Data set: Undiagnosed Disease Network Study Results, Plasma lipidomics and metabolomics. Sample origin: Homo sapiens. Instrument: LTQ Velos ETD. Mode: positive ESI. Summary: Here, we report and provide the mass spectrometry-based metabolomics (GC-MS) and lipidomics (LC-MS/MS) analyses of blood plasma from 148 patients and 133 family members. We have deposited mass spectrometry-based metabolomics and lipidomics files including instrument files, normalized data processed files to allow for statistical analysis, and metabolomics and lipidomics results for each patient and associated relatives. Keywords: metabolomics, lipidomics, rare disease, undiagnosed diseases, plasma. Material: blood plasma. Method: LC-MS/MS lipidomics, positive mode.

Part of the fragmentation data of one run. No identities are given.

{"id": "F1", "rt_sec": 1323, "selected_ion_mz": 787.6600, "mz": [184.0925, 185.0370, 769.7366, 768.7559, 186.0976], "h": [100.0, 20.5, 16.4, 8.1, 4.9]}

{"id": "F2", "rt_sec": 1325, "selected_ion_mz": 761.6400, "mz": [184.0567, 185.0502, 743.7321, 186.0541, 742.6742], "h": [100.0, 24.7, 14.9, 7.2, 6.5]}

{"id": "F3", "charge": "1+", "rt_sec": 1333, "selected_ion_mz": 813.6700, "mz": [184.0575, 794.7434, 185.0413, 795.7534], "h": [100.0, 22.3, 16.3, 5.7]}

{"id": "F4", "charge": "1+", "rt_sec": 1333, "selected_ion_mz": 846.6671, "mz": [184.0732, 787.5619, 663.5650, 146.9824, 641.5861, 519.1578, 740.3868, 205.9737, 108.8878, 348.2430], "h": [100.0, 14.9, 12.8, 7.2, 6.2, 5.9, 5.6, 5.3, 5.3, 5.3]}

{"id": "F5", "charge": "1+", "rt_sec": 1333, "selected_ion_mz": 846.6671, "mz": [788.7137, 787.6714, 661.7921, 816.4492, 184.0837], "h": [100.0, 44.6, 30.8, 9.0, 4.3]}

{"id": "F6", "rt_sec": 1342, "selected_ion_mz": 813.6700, "mz": [184.0932, 185.0829, 794.7840, 795.7792], "h": [100.0, 18.9, 16.7, 13.2]}

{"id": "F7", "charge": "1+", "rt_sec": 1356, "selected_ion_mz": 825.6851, "mz": [184.0261, 807.7389, 766.6156, 765.6570, 825.6782, 795.4727], "h": [100.0, 21.1, 20.8, 13.8, 8.8, 5.5]}

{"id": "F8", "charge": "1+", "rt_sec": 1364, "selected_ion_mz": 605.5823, "mz": [588.6419, 570.6478, 299.2878, 346.4030, 587.8580, 569.8038], "h": [100.0, 76.6, 67.4, 54.4, 8.9, 5.5]}

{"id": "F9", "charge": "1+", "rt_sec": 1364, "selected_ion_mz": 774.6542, "mz": [184.0962, 185.0489, 756.7612, 757.7614], "h": [100.0, 17.2, 16.8, 6.2]}

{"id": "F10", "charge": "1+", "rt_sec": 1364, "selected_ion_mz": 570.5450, "mz": [272.3052, 225.2022, 299.2849, 254.3006, 328.3377, 135.1133, 137.1026, 123.1110, 553.4595, 121.0854], "h": [100.0, 52.8, 46.0, 25.0, 18.9, 8.7, 6.3, 5.1, 4.9, 4.1]}

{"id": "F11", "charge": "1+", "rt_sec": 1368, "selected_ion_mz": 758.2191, "mz": [281.0505, 299.0612, 149.0446, 341.0173, 359.0278, 415.0359, 221.0841, 355.0694, 225.0426, 184.0730], "h": [100.0, 89.0, 73.9, 70.9, 66.7, 58.2, 53.5, 49.8, 35.3, 30.3]}

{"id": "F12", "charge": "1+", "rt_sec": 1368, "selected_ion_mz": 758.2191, "mz": [503.0924, 281.0516, 429.1130, 299.0232, 355.0691, 341.0499, 415.0778, 616.6699, 741.1186, 221.1017], "h": [100.0, 77.3, 51.9, 20.3, 14.4, 13.8, 8.6, 6.2, 5.7, 4.6]}

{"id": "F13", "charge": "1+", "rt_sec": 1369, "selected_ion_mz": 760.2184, "mz": [184.0731, 149.0447, 281.0505, 299.0612, 221.0842, 341.0175, 359.0278, 417.0344, 355.0694, 283.0480], "h": [100.0, 83.6, 81.2, 80.9, 52.9, 46.1, 42.4, 38.2, 37.2, 32.7]}

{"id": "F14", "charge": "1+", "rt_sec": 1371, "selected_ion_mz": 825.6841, "mz": [184.0312, 807.7162, 766.6218, 765.6432], "h": [100.0, 24.4, 22.1, 18.0]}

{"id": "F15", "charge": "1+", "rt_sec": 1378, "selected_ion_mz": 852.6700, "mz": [184.0520, 185.0762, 793.6923, 792.6866], "h": [100.0, 20.3, 13.6, 11.8]}

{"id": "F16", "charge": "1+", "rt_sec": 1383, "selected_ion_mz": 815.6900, "mz": [184.0730, 185.0767, 186.0775], "h": [100.0, 23.4, 8.9]}

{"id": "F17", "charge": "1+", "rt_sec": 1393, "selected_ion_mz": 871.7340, "mz": [688.5836, 812.6041, 813.7484, 811.9731, 853.9547, 687.5739, 633.4489, 826.9177, 686.6233, 835.8332], "h": [100.0, 44.6, 24.5, 19.6, 16.2, 12.6, 8.3, 7.9, 6.7, 6.7]}

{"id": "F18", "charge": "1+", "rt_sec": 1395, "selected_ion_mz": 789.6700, "mz": [184.1506, 185.0591, 770.7904, 771.8428], "h": [100.0, 16.7, 16.4, 6.5]}

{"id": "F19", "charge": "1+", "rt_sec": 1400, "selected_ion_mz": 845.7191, "mz": [836.5616, 816.0479, 816.7292, 630.7231, 827.7998, 837.2717, 530.6737, 631.7516, 184.1146, 806.9826], "h": [100.0, 45.5, 43.8, 40.6, 34.0, 30.3, 23.6, 21.9, 18.2, 12.7]}

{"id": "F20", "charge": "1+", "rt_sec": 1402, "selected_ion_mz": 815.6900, "mz": [184.0719, 797.7448, 185.1065, 186.0952], "h": [100.0, 33.7, 28.2, 9.0]}

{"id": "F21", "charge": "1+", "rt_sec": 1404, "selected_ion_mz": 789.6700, "mz": [184.0441, 185.0696, 770.6961, 771.7424], "h": [100.0, 16.9, 15.8, 8.4]}

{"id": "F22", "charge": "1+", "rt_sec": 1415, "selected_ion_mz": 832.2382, "mz": [355.0695, 221.0841, 281.0506, 299.0612, 149.0447, 285.0091, 415.0359, 341.0174, 359.0280, 225.0427], "h": [100.0, 44.1, 40.6, 37.1, 30.9, 22.5, 22.4, 20.9, 20.3, 17.8]}

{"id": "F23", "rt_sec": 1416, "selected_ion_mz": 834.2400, "mz": [355.0693, 357.0669, 356.0700, 221.0840, 281.0508, 149.0448, 299.0610, 417.0339, 239.0947, 415.0358], "h": [100.0, 65.8, 46.8, 42.0, 35.7, 31.5, 31.4, 20.3, 17.9, 15.8]}

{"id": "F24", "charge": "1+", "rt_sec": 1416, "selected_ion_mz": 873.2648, "mz": [813.7196, 814.7251, 855.7103, 854.7763, 748.7980, 812.8637, 843.5677, 690.7314, 689.6780, 809.9789], "h": [100.0, 53.9, 51.8, 23.9, 22.1, 21.8, 13.1, 12.3, 11.3, 10.5]}

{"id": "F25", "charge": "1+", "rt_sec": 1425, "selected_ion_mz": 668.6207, "mz": [311.3547, 283.3196], "h": [100.0, 83.3]}

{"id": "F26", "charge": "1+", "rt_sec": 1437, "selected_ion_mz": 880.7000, "mz": [184.0500, 185.0381], "h": [100.0, 16.2]}

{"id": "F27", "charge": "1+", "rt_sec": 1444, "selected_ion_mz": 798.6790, "mz": [184.0729, 264.2678, 185.0769], "h": [100.0, 20.0, 6.7]}

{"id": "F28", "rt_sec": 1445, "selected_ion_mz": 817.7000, "mz": [184.0730, 185.0767, 146.9816, 693.6127, 671.6314, 186.0775], "h": [100.0, 22.7, 8.8, 8.5, 7.6, 7.4]}

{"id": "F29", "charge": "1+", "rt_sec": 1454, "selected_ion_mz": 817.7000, "mz": [184.1095, 185.0770, 799.8704, 186.0880, 798.8505], "h": [100.0, 25.5, 24.4, 7.8, 5.6]}

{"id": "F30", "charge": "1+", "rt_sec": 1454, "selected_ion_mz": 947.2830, "mz": [184.0729, 708.3988, 744.2182, 889.3794, 201.2553, 551.3709, 108.8951, 267.9658, 359.8105, 205.9666], "h": [100.0, 6.2, 5.5, 5.2, 5.0, 5.0, 4.9, 4.9, 4.8, 4.8]}

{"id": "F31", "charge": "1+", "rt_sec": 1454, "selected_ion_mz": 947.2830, "mz": [815.7604, 928.8878], "h": [100.0, 4.0]}

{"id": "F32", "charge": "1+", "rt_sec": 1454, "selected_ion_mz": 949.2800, "mz": [817.8131, 837.8441, 816.8264, 931.9304, 930.9167, 913.9144, 889.7335, 888.9435, 890.7941, 657.2640], "h": [100.0, 39.4, 29.5, 25.5, 21.4, 19.5, 17.2, 16.2, 15.7, 11.8]}

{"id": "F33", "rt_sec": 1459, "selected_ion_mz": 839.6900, "mz": [780.6136, 656.6223, 655.6182, 779.6111, 839.6886, 654.6152, 146.9818], "h": [100.0, 74.4, 38.6, 38.4, 25.1, 9.1, 8.0]}

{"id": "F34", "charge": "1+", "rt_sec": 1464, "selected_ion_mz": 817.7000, "mz": [184.0680, 799.9029, 185.0719, 186.0811, 799.0449], "h": [100.0, 28.2, 26.5, 11.8, 4.1]}

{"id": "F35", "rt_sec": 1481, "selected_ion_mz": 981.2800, "mz": [429.0991, 430.0866, 503.1303, 504.0947, 281.0487, 355.0890, 341.0363, 356.0794, 282.0364, 298.9924], "h": [100.0, 78.6, 73.8, 73.5, 64.4, 51.5, 30.9, 30.8, 29.0, 20.1]}

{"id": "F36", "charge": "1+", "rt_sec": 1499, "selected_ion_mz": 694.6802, "mz": [676.7130, 311.3523, 309.3231, 636.6924, 677.7203, 618.6702, 658.6572, 634.5844, 685.7975, 633.8904], "h": [100.0, 34.6, 28.4, 23.2, 13.6, 10.8, 9.9, 8.5, 4.7, 4.4]}

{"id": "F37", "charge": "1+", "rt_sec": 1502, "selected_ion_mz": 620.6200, "mz": [601.7172, 602.6484, 265.2958, 264.3011, 589.7006, 250.2983, 251.3093, 266.2921, 590.6727], "h": [100.0, 37.9, 34.5, 34.2, 13.4, 10.3, 9.2, 6.0, 4.7]}

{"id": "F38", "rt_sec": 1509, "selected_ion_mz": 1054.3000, "mz": [355.1091, 429.1108, 503.1460, 281.0623, 341.0560, 299.1367, 1037.3075, 267.0356, 577.1509, 285.0850], "h": [100.0, 51.6, 39.8, 33.4, 13.1, 11.2, 8.8, 7.7, 7.4, 5.7]}

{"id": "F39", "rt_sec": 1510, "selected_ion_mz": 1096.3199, "mz": [1078.1829, 1036.2273, 1079.0721, 1075.9596, 1037.1945, 1077.1538, 814.0209, 954.0916, 1060.5287, 796.7091], "h": [100.0, 81.4, 73.7, 51.6, 48.3, 33.2, 30.5, 30.5, 27.5, 26.8]}

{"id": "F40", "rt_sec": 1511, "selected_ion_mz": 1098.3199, "mz": [1038.9218, 1038.2812, 1080.0272, 1081.0939, 1014.2685, 1039.9634, 716.0240, 958.0248, 980.2994, 634.4634], "h": [100.0, 68.6, 60.3, 49.7, 38.0, 37.4, 30.4, 29.4, 25.9, 25.8]}

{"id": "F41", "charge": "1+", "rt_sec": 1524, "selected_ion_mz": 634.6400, "mz": [616.6899, 615.7727, 265.3067, 264.3048, 266.2917, 604.6927, 603.7184, 282.2688, 283.3090, 369.4577], "h": [100.0, 58.0, 50.1, 44.7, 16.1, 13.8, 8.6, 5.6, 5.6, 4.6]}

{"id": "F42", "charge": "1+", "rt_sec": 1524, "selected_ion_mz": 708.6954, "mz": [650.7073, 690.6602, 663.6401, 632.7422, 691.7012, 662.4672, 673.6322, 648.2262, 651.6512, 649.4078], "h": [100.0, 89.0, 61.6, 51.9, 34.2, 15.6, 15.2, 10.5, 10.4, 9.9]}

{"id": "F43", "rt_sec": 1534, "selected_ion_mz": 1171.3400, "mz": [1153.5413, 1111.3942, 999.2174, 1029.1852, 894.0031, 596.6613, 1083.2249, 665.2595, 1112.1879, 1154.2029], "h": [100.0, 69.4, 27.2, 24.6, 23.3, 21.8, 21.5, 21.3, 20.7, 19.5]}

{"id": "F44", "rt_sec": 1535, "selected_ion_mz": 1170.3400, "mz": [1153.0894, 1152.2174, 1111.0675, 1112.7001, 1082.0804, 1097.8965, 803.7488, 1039.9926, 1026.2567, 771.7627], "h": [100.0, 33.7, 32.3, 30.5, 27.1, 19.6, 19.4, 18.7, 17.8, 17.4]}

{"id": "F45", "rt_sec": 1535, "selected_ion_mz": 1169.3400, "mz": [1151.1212, 1152.1511, 1109.3221, 1134.0087, 883.8766, 1111.3170, 1069.0757, 1042.4146, 1132.9045, 1123.1495], "h": [100.0, 36.0, 29.8, 22.2, 18.6, 17.8, 16.5, 15.1, 14.3, 13.5]}

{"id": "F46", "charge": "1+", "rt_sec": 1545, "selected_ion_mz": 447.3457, "mz": [290.1219, 141.1014, 289.0722, 142.1355, 85.0901, 308.2050, 99.0885, 431.2201, 430.4432, 307.1495], "h": [100.0, 87.4, 70.9, 48.5, 37.4, 27.7, 27.1, 20.6, 19.7, 13.2]}

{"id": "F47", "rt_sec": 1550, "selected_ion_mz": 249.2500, "mz": [132.1169, 118.1232, 231.1494], "h": [100.0, 29.5, 12.8]}

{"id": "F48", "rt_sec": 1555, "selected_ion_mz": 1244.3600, "mz": [1226.1896, 1227.1976, 1157.1443, 1208.9320, 1208.2145, 1213.4989, 937.0137, 1186.0479, 890.8796, 1056.5947], "h": [100.0, 21.7, 12.4, 12.2, 11.8, 11.3, 10.8, 10.5, 9.4, 9.3]}

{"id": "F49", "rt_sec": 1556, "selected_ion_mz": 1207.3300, "mz": [431.1583, 430.1705, 356.0821, 357.1665, 429.1597, 505.2037, 506.2594, 1190.3124, 432.1545, 1189.2573], "h": [100.0, 66.4, 63.7, 62.7, 57.6, 52.1, 45.8, 45.0, 40.4, 38.9]}

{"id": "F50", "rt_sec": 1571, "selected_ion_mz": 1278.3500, "mz": [355.1100, 429.1201, 503.1624, 430.2303, 357.1499, 431.1240, 356.1465, 281.0656, 341.0803, 504.2817], "h": [100.0, 64.0, 35.1, 33.8, 28.7, 27.7, 27.4, 24.3, 23.6, 23.5]}

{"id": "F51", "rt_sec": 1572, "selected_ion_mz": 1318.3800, "mz": [1300.1681, 1258.2808, 1282.3290, 1218.6101, 1259.9574, 1301.3370, 1062.3933, 686.6089, 748.9251, 1134.3635], "h": [100.0, 64.9, 61.7, 41.8, 37.8, 35.7, 33.5, 29.3, 28.4, 26.7]}

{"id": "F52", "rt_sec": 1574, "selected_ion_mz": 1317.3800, "mz": [1299.2334, 1300.1360, 1129.2169, 1257.5262, 1105.2590, 1115.3168, 879.0529, 1282.6718, 1256.8740, 1227.2814], "h": [100.0, 63.0, 23.7, 20.0, 17.9, 15.5, 14.4, 12.8, 12.2, 12.0]}

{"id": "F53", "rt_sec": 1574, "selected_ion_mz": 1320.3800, "mz": [1302.1162, 1260.0623, 811.5480, 1148.0521, 829.4853, 1154.3732, 1192.0222, 1284.3871, 1050.2068, 1277.0544], "h": [100.0, 69.3, 43.2, 41.6, 40.3, 33.0, 28.1, 27.2, 25.9, 24.3]}

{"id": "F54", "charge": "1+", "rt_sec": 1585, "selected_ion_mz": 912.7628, "mz": [601.6451, 895.8628, 877.9164, 603.5593, 613.5872], "h": [100.0, 76.5, 7.0, 6.7, 5.6]}

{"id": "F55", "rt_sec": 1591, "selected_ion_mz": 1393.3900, "mz": [1333.4194, 1376.2666, 1375.4536, 1236.9578, 1358.4532, 604.4342, 1335.6033, 1251.1282, 1162.2628, 1377.4359], "h": [100.0, 91.0, 66.3, 43.1, 42.0, 41.2, 30.6, 29.3, 28.2, 28.0]}

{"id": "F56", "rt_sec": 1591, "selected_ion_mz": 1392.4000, "mz": [1374.0353, 1374.7885, 1356.6084, 1327.2616, 1334.5975, 1318.1458, 807.8573, 1107.2100, 1346.2269, 1217.9664], "h": [100.0, 98.3, 66.3, 56.7, 52.4, 52.1, 42.0, 40.4, 36.7, 33.1]}

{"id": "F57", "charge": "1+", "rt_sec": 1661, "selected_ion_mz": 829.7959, "mz": [570.5458, 523.4717, 225.2198, 272.2970, 109.1011, 95.0850], "h": [100.0, 47.4, 11.0, 9.7, 4.7, 4.1]}

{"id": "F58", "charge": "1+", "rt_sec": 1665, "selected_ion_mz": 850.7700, "mz": [550.5720, 551.5428, 577.5991, 576.6351, 579.5706, 833.8819, 578.6087, 549.5844, 605.6262, 575.6320], "h": [100.0, 96.3, 84.0, 76.5, 46.8, 44.6, 39.6, 33.5, 22.3, 18.4]}

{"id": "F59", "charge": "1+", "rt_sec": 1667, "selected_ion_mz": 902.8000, "mz": [602.6769, 603.6224, 884.9857, 885.9404, 601.7186, 604.6215, 605.6039, 866.8995, 867.9644], "h": [100.0, 65.5, 54.9, 49.5, 41.0, 39.5, 19.3, 5.6, 5.0]}

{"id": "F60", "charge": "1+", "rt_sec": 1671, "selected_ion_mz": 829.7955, "mz": [570.5460, 523.4714, 225.2210, 272.2959, 95.0851, 109.1008], "h": [100.0, 45.4, 10.5, 7.4, 6.9, 4.2]}

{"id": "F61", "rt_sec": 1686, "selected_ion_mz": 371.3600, "mz": [371.3586, 244.2374, 258.2188, 260.2634, 216.1843, 259.2360, 274.2921, 234.2193, 288.2878, 204.1912], "h": [100.0, 76.2, 52.8, 50.7, 41.0, 39.1, 38.2, 37.5, 36.8, 35.5]}

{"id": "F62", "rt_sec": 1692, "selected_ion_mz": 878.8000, "mz": [578.6523, 604.6411, 579.5430, 577.7428, 605.5839, 603.6958, 861.8868, 860.8996], "h": [100.0, 58.9, 45.5, 40.6, 30.5, 20.6, 14.2, 13.7]}

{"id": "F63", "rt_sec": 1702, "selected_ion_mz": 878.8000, "mz": [579.5593, 578.5742, 605.5797, 604.5961, 577.5963, 861.8763, 603.6185, 580.5834, 581.5920, 576.5737], "h": [100.0, 98.5, 71.0, 66.8, 47.2, 26.8, 20.6, 18.8, 15.8, 15.1]}

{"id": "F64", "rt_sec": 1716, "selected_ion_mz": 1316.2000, "mz": [1298.4825, 1214.6129, 1069.8604, 399.4708, 1299.3390, 875.2587, 1297.4469, 1234.9319, 1035.2394, 888.5835], "h": [100.0, 51.2, 49.2, 45.6, 43.4, 40.4, 40.2, 37.1, 32.4, 30.3]}

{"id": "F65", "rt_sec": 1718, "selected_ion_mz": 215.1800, "mz": [159.1268, 133.1396, 187.1453, 119.1210, 145.1263, 121.0828, 105.0892, 107.1237, 131.1540, 97.0957], "h": [100.0, 86.9, 73.9, 56.1, 46.8, 30.6, 27.0, 17.6, 13.6, 5.7]}

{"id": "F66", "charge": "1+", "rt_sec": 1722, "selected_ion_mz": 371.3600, "mz": [371.3642, 244.2329, 260.2620, 258.2427, 288.2957, 216.2209, 274.2717, 259.2521, 162.1769, 234.2480], "h": [100.0, 96.5, 61.3, 54.5, 50.2, 43.8, 39.1, 38.4, 38.1, 36.3]}

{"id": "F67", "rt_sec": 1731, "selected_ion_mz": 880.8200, "mz": [579.6703, 580.6763, 607.6668, 606.6850, 578.6442, 581.6617, 577.6301, 605.7044, 863.9788, 862.9480], "h": [100.0, 85.5, 84.8, 80.7, 79.2, 75.8, 25.4, 24.1, 20.8, 4.8]}

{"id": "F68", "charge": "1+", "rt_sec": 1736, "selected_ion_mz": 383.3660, "mz": [383.3707, 243.2182, 257.2307, 161.1380, 203.1944, 301.2896, 135.1133, 247.2265, 189.1605, 273.2739], "h": [100.0, 76.9, 53.1, 52.8, 46.8, 46.4, 44.5, 41.2, 40.8, 38.8]}

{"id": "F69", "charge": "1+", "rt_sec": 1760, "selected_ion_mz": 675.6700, "mz": [306.2831, 305.2776, 307.2860, 370.4337], "h": [100.0, 76.4, 30.6, 4.4]}

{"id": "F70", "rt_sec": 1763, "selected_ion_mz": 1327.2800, "mz": [995.8090, 1167.0573, 674.7653, 1309.7400, 730.7145, 1240.8739, 675.9700, 1282.3412, 1308.6432, 1278.3723], "h": [100.0, 98.2, 89.8, 85.7, 72.7, 61.8, 58.9, 55.3, 53.4, 53.1]}

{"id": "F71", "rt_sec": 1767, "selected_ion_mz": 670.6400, "mz": [652.7034, 370.3965, 653.6071, 303.2395, 312.3685, 612.4113, 369.3620, 283.3544, 610.4480, 634.7072], "h": [100.0, 46.0, 39.6, 38.2, 27.8, 24.9, 21.9, 17.6, 16.3, 15.2]}

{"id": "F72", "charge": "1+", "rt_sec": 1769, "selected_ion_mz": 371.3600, "mz": [244.2603, 258.2912, 260.2846, 288.3086, 274.3006, 243.2980, 259.2834, 234.2529, 161.1888, 216.2078], "h": [100.0, 62.0, 55.4, 49.1, 46.1, 43.6, 41.1, 40.7, 38.8, 38.6]}

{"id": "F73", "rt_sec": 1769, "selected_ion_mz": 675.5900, "mz": [305.2551, 306.2507, 307.2550], "h": [100.0, 74.9, 6.6]}

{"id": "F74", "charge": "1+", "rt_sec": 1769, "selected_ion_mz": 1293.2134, "mz": [1275.3898, 1041.8744, 1233.3146, 1093.6624, 1239.0785, 1208.6998, 1262.8274, 1258.8085, 1274.4323, 1257.2893], "h": [100.0, 99.1, 53.5, 49.9, 48.3, 45.8, 38.3, 35.8, 35.6, 32.7]}

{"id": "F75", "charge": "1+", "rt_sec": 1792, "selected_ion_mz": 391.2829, "mz": [391.2788, 149.0097, 280.1839, 150.0109, 279.1628, 374.2689, 375.2679, 167.0726, 331.9974, 261.2585], "h": [100.0, 68.6, 60.8, 36.8, 33.2, 27.6, 19.4, 18.0, 13.4, 9.6]}

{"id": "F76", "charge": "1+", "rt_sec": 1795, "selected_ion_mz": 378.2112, "mz": [360.1089, 99.0436, 360.2956, 123.0803, 97.0645, 101.0592, 251.8128, 113.0599, 317.1426, 318.2051], "h": [100.0, 90.8, 88.8, 82.4, 77.0, 70.8, 65.0, 64.4, 62.8, 58.9]}

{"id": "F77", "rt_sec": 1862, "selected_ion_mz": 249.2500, "mz": [132.1427, 118.1441, 231.1656], "h": [100.0, 26.8, 10.4]}

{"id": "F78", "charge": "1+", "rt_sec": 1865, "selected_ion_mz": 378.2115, "mz": [99.0438, 141.0899, 360.1118, 360.2865, 95.0856, 123.0796, 322.1229, 290.1436, 185.9477, 360.2119], "h": [100.0, 76.1, 74.1, 66.4, 53.1, 51.8, 49.6, 48.1, 46.9, 44.9]}

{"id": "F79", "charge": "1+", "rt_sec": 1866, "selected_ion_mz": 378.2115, "mz": [360.2979, 361.2623, 318.2032, 319.2551, 342.0671, 343.3157, 99.0813, 293.1502, 123.1273, 290.2010], "h": [100.0, 41.8, 25.4, 20.0, 14.3, 13.1, 12.0, 11.6, 11.1, 10.0]}

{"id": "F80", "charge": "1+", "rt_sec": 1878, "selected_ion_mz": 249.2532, "mz": [132.1207, 118.1437, 231.1695], "h": [100.0, 32.4, 11.3]}

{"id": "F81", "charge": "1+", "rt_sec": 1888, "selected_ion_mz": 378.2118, "mz": [360.2533, 123.0798, 360.1846, 99.0445, 318.2089, 164.1052, 199.1331, 317.1448, 334.2435, 167.0673], "h": [100.0, 94.6, 75.2, 68.4, 66.3, 61.6, 58.2, 57.7, 53.3, 53.2]}

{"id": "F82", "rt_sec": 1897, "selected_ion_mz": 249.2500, "mz": [132.1120, 118.1456, 231.1703], "h": [100.0, 29.1, 11.0]}

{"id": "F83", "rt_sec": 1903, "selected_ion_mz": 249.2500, "mz": [132.1438, 118.1481, 231.1852], "h": [100.0, 29.2, 10.2]}

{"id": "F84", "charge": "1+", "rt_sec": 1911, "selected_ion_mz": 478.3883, "mz": [478.3909, 461.2770, 460.3922, 418.2969, 419.3094, 459.5274, 443.2419, 420.2535, 421.1453, 417.5052], "h": [100.0, 75.0, 51.5, 27.1, 26.9, 24.1, 18.9, 14.6, 12.1, 9.6]}

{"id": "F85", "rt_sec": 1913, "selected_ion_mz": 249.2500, "mz": [132.1458, 118.1413, 231.1779], "h": [100.0, 29.7, 10.2]}

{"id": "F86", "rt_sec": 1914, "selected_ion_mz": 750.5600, "mz": [732.7585, 689.5266, 283.2639, 191.0372, 514.2002, 438.4790, 465.0565, 686.3312, 284.2626, 546.5494], "h": [100.0, 77.6, 75.1, 52.9, 50.0, 47.1, 45.6, 44.8, 44.7, 44.5]}

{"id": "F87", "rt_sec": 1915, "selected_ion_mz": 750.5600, "mz": [732.7095, 690.4650, 731.8290, 689.4653, 733.5803, 665.3702, 715.4370, 692.5112, 676.7496, 620.4961], "h": [100.0, 51.2, 32.4, 30.7, 28.9, 26.1, 20.7, 20.4, 17.0, 14.7]}

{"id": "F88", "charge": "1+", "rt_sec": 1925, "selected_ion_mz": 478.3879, "mz": [461.3223, 460.4185, 418.2989, 420.3051, 443.3491, 419.2556, 393.1880, 421.3633, 442.4261, 433.3652], "h": [100.0, 76.8, 44.3, 32.2, 29.6, 27.7, 24.6, 23.2, 17.8, 17.0]}

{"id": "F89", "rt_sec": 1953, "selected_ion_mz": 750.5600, "mz": [732.3170, 690.4818, 732.9451, 665.1013, 733.6226, 692.5209, 715.5294, 714.4615, 689.6037, 620.4486], "h": [100.0, 63.4, 45.2, 35.6, 29.7, 26.3, 26.3, 25.8, 25.4, 24.7]}

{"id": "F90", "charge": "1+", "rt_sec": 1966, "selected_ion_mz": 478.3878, "mz": [478.3946, 461.2520, 460.3968, 418.2625, 419.3402, 459.5164, 421.2283, 443.3217, 391.3515, 420.2610], "h": [100.0, 68.0, 63.3, 21.7, 21.3, 17.6, 14.2, 13.9, 12.9, 12.4]}

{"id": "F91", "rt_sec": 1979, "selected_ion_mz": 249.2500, "mz": [132.1003, 118.1017, 231.1538], "h": [100.0, 31.6, 11.1]}

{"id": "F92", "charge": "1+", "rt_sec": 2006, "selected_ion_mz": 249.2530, "mz": [132.1413, 118.1443, 231.2346], "h": [100.0, 29.2, 10.3]}

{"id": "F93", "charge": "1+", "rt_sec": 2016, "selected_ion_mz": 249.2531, "mz": [132.1369, 118.1233, 231.1460], "h": [100.0, 29.0, 10.2]}

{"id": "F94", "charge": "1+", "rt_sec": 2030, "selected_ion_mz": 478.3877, "mz": [460.4230, 461.3337, 443.2708, 419.2921, 459.5368, 418.1905, 421.2437, 393.1505, 442.2593, 435.3426], "h": [100.0, 98.7, 34.5, 29.9, 29.3, 26.9, 25.3, 20.5, 20.4, 16.6]}

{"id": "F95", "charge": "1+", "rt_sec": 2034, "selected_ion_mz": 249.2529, "mz": [132.0930, 118.0854, 231.1518], "h": [100.0, 28.9, 11.6]}

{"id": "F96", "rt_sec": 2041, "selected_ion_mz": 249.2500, "mz": [132.1184, 118.1435, 231.2253], "h": [100.0, 30.1, 10.2]}
